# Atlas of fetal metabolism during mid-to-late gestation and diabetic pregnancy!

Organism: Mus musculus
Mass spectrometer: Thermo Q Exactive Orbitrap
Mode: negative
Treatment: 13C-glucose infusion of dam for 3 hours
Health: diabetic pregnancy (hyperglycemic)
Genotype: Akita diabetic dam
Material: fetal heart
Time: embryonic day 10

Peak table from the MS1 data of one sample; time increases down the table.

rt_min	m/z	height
1.81	433.1510	1.1e6
1.81	99.0441	8.3e5
1.81	299.2226	5.4e5
1.81	151.0392	5.2e5
1.81	584.3578	5.1e5
1.81	201.1492	4.1e5
1.81	159.1383	4.1e5
1.86	163.0757	2.6e7
1.86	148.9517	8.4e6
1.86	233.0767	6.6e6
1.86	239.1765	5.9e6
1.86	431.1351	3.6e6
1.86	467.1608	2.3e6
1.86	170.1180	1.8e6
1.86	185.1178	1.6e6
1.86	242.1762	1.5e6
1.86	465.1450	1.1e6
1.86	168.1023	8.7e5
1.86	341.2808	5.7e5
1.86	604.3261	3.6e5
1.91	129.0911	1.2e7
1.91	121.0285	8.5e6
1.91	227.1766	1.9e6
1.91	415.1403	1.7e6
1.91	232.0688	1.3e6
1.91	253.0722	1.1e6
1.91	173.1177	1.1e6
1.91	285.2071	1.0e6
1.91	187.1335	8.2e5
1.91	313.1200	8.0e5
1.91	213.1128	6.3e5
1.91	145.1225	5.9e5
1.91	213.1604	5.4e5
1.91	201.1128	4.6e5
1.91	195.0295	4.1e5
1.91	183.1021	4.1e5
1.91	239.0924	3.7e5
1.91	136.0395	3.5e5
1.95	199.1449	5.9e7
1.95	115.0755	4.6e7
1.95	190.1444	1.4e7
1.95	129.0548	1.3e7
1.95	157.0862	5.2e6
1.95	171.1020	2.5e6
1.95	254.1166	2.3e6
1.95	159.1019	2.0e6
1.95	127.0755	1.7e6
1.95	271.1920	1.5e6
1.95	241.9965	1.4e6
1.95	154.0865	1.4e6
1.95	311.0776	1.2e6
1.95	202.1081	1.1e6
1.95	257.1760	1.1e6
1.95	283.1193	1.1e6
1.95	164.9773	1.1e6
1.95	185.0814	1.1e6
1.95	237.1247	1.0e6
1.95	188.0383	1.0e6
1.95	187.0971	9.8e5
1.95	165.0185	9.2e5
1.95	113.0598	9.1e5
1.95	172.1337	9.0e5
1.95	169.0864	7.5e5
1.95	243.1604	7.3e5
1.95	285.1265	6.4e5
1.95	143.0705	5.1e5
1.95	267.0877	4.9e5
1.95	163.0161	4.4e5
1.95	189.1127	4.1e5
1.95	149.0599	4.0e5
1.95	200.1289	3.9e5
2.00	135.0442	2.4e7
2.00	357.0621	8.3e5
2.00	178.0267	7.3e5
2.00	185.1290	7.1e5
2.05	112.9846	1.1e6
2.05	199.0067	3.8e5
2.10	103.0390	8.0e5
2.10	137.0235	4.4e5
2.10	171.0115	3.7e5
2.15	179.0109	9.2e5
2.15	172.9907	6.5e5
2.15	665.3021	5.7e5
2.15	131.0705	4.5e5
2.20	101.0597	3.2e6
2.20	91.0210	7.2e5
2.20	103.0754	3.7e5
2.25	115.0389	5.7e5
2.35	121.0425	6.5e6
2.35	120.9938	6.2e6
2.35	121.0206	1.4e6
2.35	121.0077	8.5e5
2.35	118.0399	5.1e5
2.40	121.0132	9.5e6
2.40	121.0453	4.2e6
2.40	121.0466	2.9e6
2.45	121.0284	9.1e8
2.45	122.0463	7.7e5
2.45	173.0349	4.4e5
2.51	121.0093	2.8e6
2.51	77.0384	2.5e6
2.51	120.9913	1.5e6
2.51	99.0440	6.1e5
2.56	121.0642	9.7e6
2.56	121.0238	5.7e6
2.56	121.0343	2.3e6
2.56	154.9977	6.7e5
2.61	121.0245	5.7e6
2.66	120.9927	7.7e6
2.66	121.0482	1.9e6
2.66	117.0547	1.4e6
2.66	93.0335	3.6e5
2.72	186.1130	1.7e6
2.72	98.9480	4.8e5
2.77	194.0124	4.5e5
2.82	121.0391	1.1e6
2.87	120.9938	4.5e6
2.87	121.0648	3.3e6
2.93	121.0478	1.2e6
2.93	119.0707	3.6e5
2.98	87.0440	2.7e6
2.98	85.0284	6.1e5
2.98	121.0082	3.9e5
3.13	121.0151	1.1e6
3.13	136.9983	8.7e5
3.19	217.0036	7.5e5
3.29	103.0390	2.6e6
3.29	111.0190	1.4e6
3.56	87.0077	1.0e6
3.61	218.1033	5.7e6
3.61	73.0283	7.4e5
3.66	134.0463	1.7e6
3.77	110.9747	7.1e5
3.82	130.0500	5.7e5
3.82	189.0036	4.0e5
3.82	117.0183	3.6e5
3.93	166.0173	2.0e6
3.98	89.0233	1.3e6
3.98	104.0424	4.0e5
4.04	92.0332	1.3e6
4.04	181.0501	1.1e6
4.09	164.0710	5.0e6
4.09	90.0266	1.8e6
4.09	196.0281	6.1e5
4.14	185.0130	5.1e5
4.14	371.0346	3.7e5
4.19	92.0334	1.9e7
4.19	135.0654	3.2e6
4.19	178.0174	2.7e6
4.19	89.0322	1.1e6
4.24	89.0455	9.6e5
4.24	160.0608	7.5e5
4.24	89.0203	5.9e5
4.29	89.0233	9.2e7
4.35	92.0333	2.7e7
4.35	90.0267	1.0e7
4.35	187.0414	1.7e6
4.35	89.0139	1.2e6
4.35	190.0515	9.3e5
4.35	89.0120	5.1e5
4.35	186.0450	4.3e5
4.40	89.0233	8.9e7
4.40	166.0537	3.6e6
4.40	360.0719	1.8e6
4.45	91.0390	3.5e5
4.50	89.0233	7.0e7
4.56	130.0864	7.7e6
4.56	94.9796	2.6e6
4.56	89.0265	4.4e5
4.61	89.0233	5.3e7
4.61	152.0015	2.6e6
4.61	161.0448	4.8e5
4.72	128.0344	1.1e6
4.77	217.0828	5.5e5
4.83	146.9652	1.9e6
4.83	152.0093	3.7e5
4.88	178.0716	7.2e5
4.88	116.0707	5.5e5
4.93	155.0092	2.1e6
4.93	111.0190	8.4e5
5.09	139.0141	9.2e5
5.09	144.0294	6.4e5
5.09	235.9537	3.5e5
5.15	146.0451	3.3e6
5.15	203.0823	1.7e6
5.26	126.9041	4.5e5
5.30	124.9905	4.8e5
5.41	199.0297	3.5e5
5.47	199.0373	5.4e7
5.47	399.0831	2.1e7
5.47	407.0689	6.9e5
5.47	621.1107	5.0e5
5.52	421.0652	7.7e5
5.52	221.0195	5.7e5
5.52	410.1261	5.1e5
5.52	199.0061	3.9e5
5.52	199.0473	3.7e5
5.57	391.0654	2.3e6
5.57	303.0119	4.3e5
5.62	191.0194	6.9e6
5.62	129.0184	2.8e6
5.62	383.0474	4.3e5
5.68	116.0708	5.2e6
5.73	433.1234	3.7e5
5.73	171.0657	3.7e5
5.78	373.0034	1.1e6
5.83	187.0972	1.6e6
5.83	376.1189	1.4e6
5.83	294.9939	5.1e5
5.88	124.0065	7.6e5
5.98	114.0552	7.3e6
6.04	149.0448	8.2e5
6.04	105.0183	4.6e5
6.09	172.9574	5.0e5
6.09	202.0483	3.5e5
6.15	180.0662	3.7e6
6.15	354.0325	3.6e5
6.31	222.0983	1.9e6
6.31	179.0557	1.3e6
6.31	101.0234	1.3e6
6.36	136.0324	7.5e5
6.36	139.0425	5.4e5
6.42	116.0344	1.0e6
6.42	173.0926	8.2e5
6.47	287.0526	1.2e6
6.52	163.0242	1.4e6
6.52	133.0134	5.6e5
6.58	173.0814	1.0e6
6.63	197.0217	5.8e5
6.63	80.9157	5.1e5
6.63	78.9177	4.6e5
6.69	316.0041	4.8e5
6.74	98.9658	2.6e6
6.74	254.8824	9.0e5
6.74	252.8844	8.5e5
6.74	181.0714	8.3e5
6.79	96.9687	1.8e7
6.79	135.0290	1.4e7
6.79	260.9983	1.4e6
6.79	80.9157	1.2e6
6.79	78.9178	1.1e6
6.79	305.0454	1.1e6
6.79	167.0205	7.1e5
6.79	288.9934	5.0e5
6.79	272.0549	4.8e5
6.84	179.0557	1.3e6
6.84	165.0399	1.2e6
6.84	201.0766	5.4e5
6.84	127.0253	4.2e5
6.84	138.8746	3.9e5
6.84	220.0581	3.6e5
6.90	217.0483	7.3e6
6.90	208.9346	4.9e6
6.90	245.0436	3.9e6
6.90	157.0361	2.9e6
6.90	210.9315	1.9e6
6.90	280.1043	1.9e6
6.90	129.0185	1.6e6
6.90	246.0574	1.4e6
6.90	223.0685	1.2e6
6.90	330.9194	1.0e6
6.90	92.9270	9.6e5
6.90	286.9125	7.8e5
6.90	312.9089	7.2e5
6.90	285.0460	7.2e5
6.90	94.9240	6.5e5
6.90	286.1245	5.8e5
6.90	209.9340	4.5e5
6.90	193.0131	4.1e5
6.90	225.0656	4.1e5
6.95	96.9688	2.2e7
6.95	118.0501	6.5e6
6.95	275.0546	1.5e6
6.95	308.0993	6.6e5
7.00	133.0512	4.3e5
7.06	258.9828	2.2e6
7.06	265.0029	7.0e5
7.06	267.0009	6.9e5
7.11	115.0028	2.9e6
7.11	288.1207	4.4e5
7.16	195.0507	1.5e7
7.16	292.0729	1.8e6
7.16	242.0801	6.0e5
7.22	215.0328	2.4e7
7.22	221.0529	7.8e6
7.22	318.0963	3.0e6
7.22	223.0499	2.6e6
7.22	218.0427	2.6e6
7.22	171.0058	1.8e6
7.22	381.0727	1.3e6
7.22	219.0366	1.2e6
7.22	190.0320	9.7e5
7.22	155.0091	5.0e5
7.22	383.1004	3.7e5
7.27	220.0399	9.0e5
7.27	220.0493	7.4e5
7.27	381.1107	7.2e5
7.27	130.0501	5.4e5
7.27	181.9655	4.0e5
7.32	89.0233	1.2e6
7.32	205.0351	4.8e5
7.32	159.0655	3.8e5
7.38	130.0613	2.1e6
7.38	91.0494	7.1e5
7.38	367.1053	6.7e5
7.38	113.0234	5.3e5
7.38	123.9870	4.7e5
7.38	373.1256	4.3e5
7.38	92.0334	4.0e5
7.38	119.0340	3.8e5
7.43	88.0393	5.7e6
7.43	124.0438	1.2e6
7.43	124.0006	5.8e5
7.48	124.0064	1.6e8
7.48	249.0223	1.3e7
7.48	304.0712	4.2e6
7.48	125.0097	3.4e6
7.48	499.0519	1.5e6
7.48	310.0914	1.3e6
7.48	125.0058	1.0e6
7.48	79.9558	9.9e5
7.48	624.0668	7.6e5
7.48	147.0677	5.7e5
7.48	749.0818	4.8e5
7.48	874.0968	3.8e5
7.53	124.0216	1.4e6
7.53	124.0111	1.1e6
7.53	124.0101	9.0e5
7.53	123.9972	4.8e5
7.53	125.0035	4.5e5
7.53	124.0125	4.0e5
7.58	108.0115	2.0e6
7.58	123.9904	1.1e6
7.58	124.0259	5.8e5
7.64	145.0611	1.3e7
7.64	346.0562	4.1e6
7.64	471.0708	6.9e5
7.64	270.0770	4.9e5
7.69	165.0187	1.0e7
7.69	662.1028	2.4e6
7.74	131.0453	3.6e6
7.74	271.0045	8.8e5
7.85	431.0917	2.6e6
7.85	154.0614	1.5e6
7.85	218.0669	9.5e5
7.85	148.0512	4.2e5
7.96	146.0451	2.2e7
7.96	306.0770	1.2e7
7.96	188.0560	1.5e6
7.96	231.0623	1.0e6
7.96	263.0096	6.4e5
7.96	145.0499	4.4e5
7.96	152.5338	3.6e5
8.01	286.0608	1.1e7
8.01	292.0809	3.4e6
8.01	104.0343	1.6e6
8.01	289.0709	1.2e6
8.01	261.0733	9.7e5
8.01	161.0449	8.5e5
8.01	166.0173	7.3e5
8.06	96.9686	7.3e6
8.06	214.0484	2.2e6
8.06	146.0404	5.1e5
8.06	146.0254	4.8e5
8.11	146.0450	6.3e7
8.11	147.0485	1.4e7
8.11	148.0518	1.1e7
8.11	128.0344	2.4e6
8.11	102.0550	1.3e6
8.11	156.0295	7.8e5
8.11	129.0378	4.7e5
8.11	74.0236	4.1e5
8.11	200.0561	4.0e5
8.11	130.0411	3.8e5
8.16	244.0594	1.2e7
8.16	182.0583	2.6e6
8.16	110.9843	1.4e6
8.16	329.1123	1.1e6
8.16	78.9579	8.0e5
8.16	122.9843	6.1e5
8.16	145.9986	6.1e5
8.16	166.0286	4.1e5
8.16	146.0669	3.7e5
8.21	134.0463	4.5e5
8.26	174.0402	2.4e7
8.26	130.0501	4.0e5
8.31	132.0293	2.5e7
8.31	133.0327	6.1e6
8.31	134.0360	3.4e6
8.31	160.0608	1.3e6
8.31	115.0027	4.9e5
8.31	88.0393	4.1e5
8.37	131.0341	5.0e5
8.53	171.0058	1.1e6
8.53	80.9736	4.2e5
8.53	111.0078	3.9e5
8.58	191.0194	9.4e6
8.58	147.0292	6.2e6
8.58	209.0302	4.3e6
8.58	129.0185	3.9e6
